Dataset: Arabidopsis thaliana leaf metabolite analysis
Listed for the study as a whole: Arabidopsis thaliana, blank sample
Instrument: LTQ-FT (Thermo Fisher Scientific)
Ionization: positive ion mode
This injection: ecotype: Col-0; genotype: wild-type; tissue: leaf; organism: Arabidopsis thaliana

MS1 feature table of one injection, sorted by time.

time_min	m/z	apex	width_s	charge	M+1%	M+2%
5.86	277.089	8.1e3	6	-	-	-
5.88	249.206	2.8e4	12	-	-	-
5.88	379.039	4.0e3	12	-	-	-
5.96	458.187	1.1e4	7	-	-	-
5.98	249.206	2.4e4	11	-	-	-
5.98	527.158	1.8e4	10	-	-	-
5.98	360.143	1.5e4	6	-	-	-
5.99	543.132	3.4e4	7	-	-	-
5.99	325.113	3.1e4	6	-	-	-
6.01	739.159	1.7e4	8	-	-	-
6.01	702.266	1.2e4	6	-	-	-
6.01	236.185	7.3e3	8	-	-	-
6.04	786.182	3.8e4	9	-	-	-
6.04	707.222	3.1e4	8	-	-	-
6.04	360.144	2.0e4	6	-	-	-
6.05	1027.383	1.2e4	9	-	-	-
6.05	365.109	1.1e4	10	-	-	-
6.07	308.001	3.0e4	4	-	-	-
6.07	427.076	1.4e4	6	-	-	-
6.10	1141.658	7.2e3	14	-	-	-
6.13	249.206	2.6e4	9	-	-	-
6.19	247.042	6.8e3	7	-	-	-
6.22	308.001	3.7e4	6	-	-	-
6.22	560.079	3.3e4	6	-	-	-
6.27	428.037	3.8e4	8	-	-	-
6.27	610.284	3.3e4	13	-	-	-
6.27	379.038	9.4e3	9	-	-	-
6.28	440.097	1.4e4	9	-	-	-
6.30	244.093	1.4e4	5	-	-	-
6.30	263.016	9.2e3	7	-	-	-
6.31	1119.726	1.2e4	6	-	-	-
6.33	378.040	8.8e3	10	-	-	-
6.35	607.265	9.5e3	11	-	-	-
6.36	236.184	2.2e4	6	-	-	-
6.38	348.070	4.0e4	5	-	-	-
6.38	1181.133	2.3e4	5	-	-	-
6.39	276.003	3.3e4	5	-	-	-
6.41	953.435	1.9e4	16	-	-	-
6.41	359.098	1.3e4	6	-	-	-
6.42	939.165	2.9e4	5	-	-	-
6.42	1047.334	2.5e4	6	-	-	-
6.44	913.065	3.0e4	6	-	-	-
6.44	897.088	1.8e4	6	-	-	-
6.45	249.206	3.3e4	16	-	-	-
6.47	613.159	3.1e4	6	-	-	-
6.47	913.047	1.2e4	9	-	-	-
6.48	460.038	4.3e4	10	-	-	-
6.48	396.055	2.7e4	7	-	-	-
6.48	456.085	1.0e4	6	-	-	-
6.51	249.206	2.3e4	7	-	-	-
6.53	1029.438	1.4e4	6	-	-	-
6.53	309.004	1.1e4	13	-	-	-
6.54	236.184	1.8e4	3	-	-	-
6.56	311.001	1.2e4	27	-	-	-
6.57	310.000	1.7e4	9	-	-	-
6.59	1118.723	2.2e4	12	-	-	-
6.59	607.265	1.2e4	8	-	-	-
6.60	307.083	1.7e4	12	-	-	-
6.63	249.206	2.4e4	8	-	-	-
6.65	380.032	2.3e4	15	-	-	-
6.65	376.042	1.5e4	35	-	-	-
6.66	321.962	1.3e4	19	-	-	-
6.70	249.206	1.8e4	4	-	-	-
6.73	1147.760	5.8e3	6	-	-	-
6.74	309.999	4.5e4	5	-	-	-
6.74	236.184	1.7e4	7	-	-	-
6.76	441.019	1.1e4	22	-	-	-
6.82	1123.716	5.2e3	8	-	-	-
6.86	306.997	1.2e4	36	-	-	-
6.90	609.263	7.8e3	10	-	-	-
6.91	249.206	2.0e4	10	-	-	-
6.91	378.039	9.7e3	6	-	-	-
6.94	236.184	2.2e4	17	-	-	-
6.96	377.041	1.4e4	5	-	-	-
7.02	348.024	9.6e3	16	-	-	-
7.02	1146.753	9.1e3	42	-	-	-
7.03	811.919	1.3e4	25	-	-	-
7.05	249.206	2.2e4	13	-	-	-
7.05	1101.644	7.3e3	9	-	-	-
7.13	311.995	2.2e4	30	-	-	-
7.13	236.184	2.1e4	19	-	-	-
7.13	1123.623	6.9e3	11	-	-	-
7.13	235.183	6.9e3	6	-	-	-
7.16	810.888	4.4e3	6	-	-	-
7.19	376.041	1.1e4	19	-	-	-
7.19	249.207	6.5e3	8	-	-	-
7.20	1141.660	6.1e3	12	-	-	-
7.22	953.430	1.1e4	10	-	-	-
7.31	1120.727	7.4e3	11	-	-	-
7.31	810.887	6.3e3	8	-	-	-
7.31	607.264	6.0e3	9	-	-	-
7.33	309.004	9.9e3	29	-	-	-
7.39	321.962	9.6e3	28	-	-	-
7.39	609.264	6.5e3	27	-	-	-
7.39	307.996	6.1e3	8	-	-	-
7.40	236.184	1.3e4	7	-	-	-
7.42	249.206	1.9e4	8	-	-	-
7.44	308.001	4.2e4	4	-	-	-
7.45	293.008	5.8e3	10	-	-	-
7.47	311.995	1.7e4	20	-	-	-
7.47	441.019	9.5e3	25	-	-	-
7.47	348.024	5.4e3	20	-	-	-
7.53	249.206	1.7e4	10	-	-	-
7.59	307.996	4.7e3	19	-	-	-
7.65	311.995	1.9e4	8	-	-	-
7.65	311.001	9.8e3	47	-	-	-
7.67	1146.756	7.9e3	6	-	-	-
7.76	235.177	1.2e4	5	-	-	-
7.76	441.018	7.3e3	6	-	-	-
7.76	235.185	3.7e3	5	-	-	-
7.84	309.004	1.2e4	5	-	-	-
7.84	293.008	6.0e3	6	-	-	-
7.85	236.184	2.0e4	8	-	-	-
7.85	249.206	1.9e4	19	-	-	-
7.92	308.001	4.5e4	4	-	-	-
7.96	610.294	5.8e3	9	-	-	-
7.98	236.184	1.5e4	15	-	-	-
7.98	309.993	6.7e3	8	-	-	-
8.04	376.041	9.7e3	5	-	-	-
8.04	1101.642	5.1e3	9	-	-	-
8.06	307.996	4.7e3	13	-	-	-
8.09	249.206	2.2e4	11	-	-	-
8.10	1124.626	4.1e3	21	-	-	-
8.12	308.001	3.9e4	4	-	-	-
8.12	376.031	5.2e3	21	-	-	-
8.18	249.206	1.8e4	4	-	-	-
8.20	1120.729	8.7e3	21	-	-	-
8.32	1139.651	3.3e4	67	-	-	-
8.34	378.039	7.4e3	10	-	-	-
8.35	540.612	4.8e3	11	-	-	-
8.40	235.177	8.5e3	6	-	-	-
8.41	1141.656	9.8e3	20	-	-	-
8.41	309.004	7.0e3	14	-	-	-
8.43	311.996	1.1e4	11	-	-	-
8.46	235.183	1.7e4	6	-	-	-
8.48	307.996	4.7e3	16	-	-	-
8.51	249.206	1.8e4	12	-	-	-
8.52	810.387	7.9e3	30	-	-	-
8.60	310.000	1.0e4	11	-	-	-
8.60	1101.643	5.0e3	17	-	-	-
8.62	611.287	7.0e3	5	-	-	-
8.63	376.040	3.0e4	7	-	-	-
8.63	271.188	1.1e4	24	-	-	-
8.69	235.177	1.0e4	19	-	-	-
8.74	249.206	1.9e4	14	-	-	-
8.77	425.105	7.4e3	6	-	-	-
8.77	810.887	5.5e3	53	-	-	-
8.77	309.993	3.8e3	16	-	-	-
8.79	311.995	1.6e4	7	-	-	-
8.87	249.206	1.7e4	17	-	-	-
8.88	311.995	1.6e4	10	-	-	-
8.90	441.066	7.2e3	7	-	-	-
8.91	953.436	9.4e3	14	-	-	-
8.91	344.083	9.3e3	7	-	-	-
8.91	1124.627	5.1e3	24	-	-	-
8.96	309.998	4.0e4	7	-	-	-
8.97	424.107	5.9e3	13	-	-	-
9.05	1141.659	8.8e3	23	-	-	-
9.05	309.004	7.3e3	33	-	-	-
9.07	1120.727	5.7e3	7	-	-	-
9.08	664.116	4.5e4	5	-	-	-
9.08	611.287	7.4e3	40	-	-	-
9.08	425.105	7.1e3	5	-	-	-
9.12	249.206	1.9e4	5	-	-	-
9.12	818.410	1.1e4	5	-	-	-
9.12	810.883	5.3e3	8	-	-	-
9.16	1140.655	2.1e4	43	-	-	-
9.18	310.000	8.7e3	12	-	-	-
9.19	308.002	3.1e4	5	-	-	-
9.19	424.093	4.5e3	20	-	-	-
9.22	235.179	2.1e4	4	-	-	-
9.24	609.263	7.0e3	42	-	-	-
9.25	311.995	1.6e4	17	-	-	-
9.27	271.188	8.0e3	8	-	-	-
9.29	249.206	1.9e4	20	-	-	-
9.30	424.107	8.7e3	36	-	-	-
9.30	307.996	4.9e3	30	-	-	-
9.33	609.303	4.7e3	9	-	-	-
9.35	249.207	1.1e4	9	-	-	-
9.35	378.039	8.1e3	8	-	-	-
9.36	309.994	3.4e3	9	-	-	-
9.44	236.184	1.6e4	6	-	-	-
9.47	425.105	1.1e4	20	-	-	-
9.47	271.188	8.8e3	12	-	-	-
9.50	460.025	7.8e3	13	-	-	-
9.52	1123.624	7.8e3	31	-	-	-
9.53	1047.332	2.6e4	10	-	-	-
9.53	456.086	2.0e4	10	-	-	-
9.53	379.038	1.1e4	18	-	-	-
9.53	358.106	5.2e3	8	-	-	-
9.55	308.001	4.2e4	10	1	25	-
9.55	913.049	2.4e4	11	-	-	-
9.55	476.002	2.4e4	14	-	-	-
9.55	1029.441	2.2e4	10	-	-	-
9.55	1146.757	8.5e3	5	-	-	-
9.56	476.011	4.3e4	11	-	-	-
9.56	875.104	4.2e4	6	-	-	-
9.56	892.131	3.6e4	8	1	38	-
9.56	897.086	3.3e4	8	-	-	-
9.56	491.975	2.1e4	16	-	-	-
9.56	899.063	2.0e4	8	-	-	-
9.56	457.078	2.0e4	8	-	-	-
9.56	913.066	1.7e4	7	-	-	-
9.56	932.073	1.2e4	5	-	-	-
9.58	928.015	2.0e4	7	1	81	-
9.58	951.006	1.9e4	11	-	-	-
9.60	946.050	4.1e4	9	1	37	-
9.60	861.151	3.1e4	11	1	32	-
9.60	517.029	2.2e4	10	-	-	-
9.61	1118.722	4.2e4	25	1	61	-
9.61	930.078	3.8e4	10	1	30	-
9.61	817.129	1.9e4	9	-	-	-
9.61	249.206	1.7e4	18	-	-	-
9.61	502.116	1.7e4	12	-	-	-
9.61	396.055	1.1e4	7	-	-	-
9.63	1028.940	1.7e4	13	-	-	-
9.63	380.081	1.3e4	10	-	-	-
9.70	668.030	1.4e4	5	-	-	-
9.70	1139.652	1.2e4	11	1	100	-
9.70	811.919	1.1e4	17	-	-	-
9.72	236.184	1.9e4	11	-	-	-
9.72	376.042	9.5e3	24	-	-	-
9.72	611.287	8.7e3	10	-	-	-
9.76	810.887	5.3e3	8	-	-	-
9.76	309.992	4.8e3	8	-	-	-
9.78	953.441	1.2e4	9	-	-	-
9.81	311.995	1.8e4	88	-	-	-
9.81	424.106	1.2e4	12	-	-	-
9.81	379.038	1.0e4	12	-	-	-
9.83	409.019	2.8e4	5	-	-	-
9.84	423.008	1.2e4	17	-	-	-
9.86	249.206	1.7e4	23	-	-	-
9.87	210.061	1.4e4	6	-	-	-
9.89	407.031	1.2e4	19	-	-	-
9.90	380.032	2.3e4	13	-	-	-
9.92	215.016	1.9e4	6	-	-	-
9.92	810.387	7.1e3	6	-	-	-
9.92	609.264	7.0e3	7	-	-	-
9.93	410.022	7.3e3	6	-	-	-
9.96	308.021	3.8e4	12	-	-	-
9.96	404.035	3.3e4	8	-	-	-
9.98	210.061	2.5e4	8	-	-	-
9.98	215.016	1.7e4	9	-	-	-
9.99	409.019	3.8e4	17	-	-	-
9.99	599.058	8.1e3	7	-	-	-
9.99	210.062	7.9e3	9	-	-	-
9.99	424.093	5.6e3	8	-	-	-
10.01	407.043	1.8e4	11	-	-	-
10.01	425.105	1.4e4	70	-	-	-
10.02	210.060	8.1e3	21	-	-	-
10.02	438.986	7.3e3	13	-	-	-
10.07	540.612	2.1e4	12	3	72	-
10.09	611.288	8.9e3	14	-	-	-
10.09	437.977	8.7e3	6	-	-	-
10.09	859.974	8.3e3	11	-	-	-
10.10	308.002	3.7e4	6	-	-	-
10.10	236.184	1.2e4	6	-	-	-
10.13	332.134	2.5e4	5	-	-	-
10.15	609.263	5.1e3	22	-	-	-
10.16	332.135	1.3e4	6	-	-	-
10.18	236.184	1.6e4	31	-	-	-
10.18	249.206	1.5e4	14	-	-	-
10.21	424.093	5.4e3	8	-	-	-
10.24	615.036	6.3e3	4	-	-	-
10.24	610.294	4.7e3	7	-	-	-
10.32	249.206	1.2e4	11	-	-	-
10.33	311.001	7.6e3	9	-	-	-
10.35	1123.622	8.6e3	6	1	74	-
10.36	1139.651	1.4e4	17	1	69	-
10.41	271.188	5.7e3	13	-	-	-
10.44	249.206	1.5e4	7	-	-	-
10.46	366.097	1.5e4	7	-	-	-
10.46	552.050	7.3e3	13	-	-	-
10.47	810.385	8.0e3	12	-	-	-
10.55	235.183	1.7e4	8	-	-	-
10.55	811.919	1.1e4	16	-	-	-
10.58	1120.730	8.4e3	16	-	-	-
10.63	380.032	1.9e4	59	-	-	-
10.63	423.008	1.6e4	24	-	-	-
10.64	611.287	7.6e3	6	-	-	-
10.66	210.061	1.2e4	16	-	-	-
10.67	409.019	3.3e4	18	-	-	-
10.67	437.973	3.1e4	23	-	-	-
10.67	215.016	9.5e3	10	-	-	-
10.67	379.039	9.0e3	20	-	-	-
10.70	308.021	2.3e4	15	-	-	-
10.72	438.980	4.0e4	16	-	-	-
10.72	236.184	2.0e4	5	-	-	-
10.72	407.031	1.2e4	9	-	-	-
10.72	377.041	1.2e4	8	-	-	-
10.72	810.887	6.6e3	9	-	-	-
10.72	1101.641	5.7e3	5	-	-	-
10.75	215.016	1.2e4	6	-	-	-
10.78	615.018	6.0e3	6	-	-	-
10.80	215.016	1.0e4	6	-	-	-
10.80	210.061	8.5e3	5	-	-	-
10.83	376.041	8.6e3	10	-	-	-
10.87	552.051	1.6e4	7	-	-	-
10.92	249.206	1.7e4	15	-	-	-
10.92	953.438	1.1e4	10	-	-	-
10.92	376.031	4.2e3	16	-	-	-
10.97	424.107	6.9e3	12	-	-	-
10.97	810.386	6.1e3	25	-	-	-
11.00	1124.626	7.1e3	22	-	-	-
11.04	607.264	6.6e3	10	-	-	-
11.06	271.188	7.2e3	12	-	-	-
11.07	540.612	9.1e3	16	-	-	-
11.09	311.995	1.6e4	12	-	-	-
11.09	1146.754	1.1e4	8	-	-	-
11.09	309.004	9.5e3	44	-	-	-
11.12	1120.727	7.9e3	15	-	-	-
11.17	308.002	3.9e4	5	-	-	-
11.18	1147.757	5.3e3	9	-	-	-
11.20	236.184	1.6e4	14	-	-	-
11.28	424.093	1.3e4	7	-	-	-
11.28	307.996	5.4e3	6	-	-	-
11.29	1141.657	9.1e3	32	-	-	-
11.29	378.039	6.3e3	8	-	-	-
11.31	424.106	4.1e4	10	-	-	-
11.31	307.085	9.5e3	9	-	-	-
11.31	611.287	7.7e3	25	-	-	-
11.35	249.206	1.6e4	15	-	-	-
11.37	377.041	8.4e3	29	-	-	-
11.40	309.999	3.9e4	7	-	-	-
11.46	1120.729	9.7e3	20	-	-	-
11.51	1146.753	7.5e3	14	-	-	-
11.54	540.612	1.0e4	5	-	-	-
11.57	380.032	2.0e4	20	-	-	-
11.57	236.184	1.6e4	11	-	-	-
11.57	372.114	6.9e3	7	-	-	-
11.57	810.889	5.2e3	9	-	-	-
11.62	309.004	8.2e3	8	-	-	-
11.63	378.039	1.0e4	9	-	-	-
11.65	376.043	8.9e3	6	-	-	-
11.66	424.106	3.3e4	7	-	-	-
11.66	379.038	9.5e3	5	-	-	-
11.68	811.919	1.3e4	31	-	-	-
11.72	249.206	1.7e4	20	-	-	-
11.77	236.184	1.3e4	3	-	-	-
11.77	609.264	6.3e3	13	-	-	-
11.82	1126.689	1.4e4	28	-	-	-
11.89	607.265	8.9e3	14	-	-	-
11.89	810.387	7.7e3	17	-	-	-
11.93	1139.651	3.6e4	104	-	-	-
11.93	1141.657	1.0e4	7	-	-	-
11.96	378.039	7.1e3	10	-	-	-
12.00	236.184	2.2e4	16	-	-	-
12.02	311.995	2.0e4	11	-	-	-
12.02	1120.730	6.9e3	5	-	-	-
12.02	307.996	5.5e3	5	-	-	-
12.08	1140.655	2.3e4	68	-	-	-
12.08	611.289	7.6e3	5	-	-	-
12.08	810.889	5.4e3	10	-	-	-
12.10	271.188	8.8e3	6	-	-	-
12.13	380.032	2.6e4	20	-	-	-
12.16	311.995	2.1e4	16	-	-	-
12.16	311.001	1.5e4	15	-	-	-
12.17	236.184	2.3e4	10	-	-	-
12.19	379.038	1.3e4	57	-	-	-
12.20	249.206	1.7e4	8	-	-	-
12.20	609.264	8.5e3	6	-	-	-
12.22	1124.623	1.8e4	6	-	-	-
12.26	249.206	1.8e4	11	-	-	-
12.31	611.287	8.9e3	5	-	-	-
12.36	236.184	1.9e4	4	-	-	-
12.36	271.188	7.1e3	12	-	-	-
12.37	1126.688	9.0e3	10	-	-	-
12.39	380.032	3.1e4	18	-	-	-
12.40	309.004	1.1e4	18	-	-	-
12.40	378.028	1.0e4	8	-	-	-
12.42	376.031	5.3e3	11	-	-	-
12.45	377.041	1.7e4	44	-	-	-
12.45	372.114	1.6e4	6	-	-	-
12.45	376.041	1.5e4	14	-	-	-
12.46	540.612	1.6e4	11	-	-	-
12.48	310.000	1.8e4	20	-	-	-
12.48	378.039	1.1e4	16	-	-	-
12.49	311.995	2.7e4	33	-	-	-
12.49	249.206	1.9e4	9	-	-	-
12.51	309.993	8.0e3	17	-	-	-
12.56	380.301	1.1e4	6	-	-	-
12.57	249.206	1.8e4	18	-	-	-
12.57	818.411	9.8e3	11	-	-	-
12.63	307.996	5.3e3	6	-	-	-
12.70	1120.727	9.4e3	16	-	-	-
12.70	1101.642	6.4e3	10	-	-	-
12.71	609.310	4.5e3	6	-	-	-
12.76	376.031	5.5e3	20	-	-	-
12.80	309.999	4.0e4	5	1	26	-
12.83	249.206	1.4e4	4	-	-	-
12.91	810.889	5.5e3	8	-	-	-
12.94	438.117	9.2e3	5	-	-	-
12.94	309.993	5.0e3	7	-	-	-
12.94	307.996	4.6e3	19	-	-	-
12.96	611.287	7.0e3	27	-	-	-
12.96	378.028	5.0e3	14	-	-	-
12.97	271.188	9.0e3	31	-	-	-
12.99	249.206	1.4e4	8	-	-	-
13.02	309.999	4.0e4	5	-	-	-
13.02	953.430	9.9e3	11	-	-	-
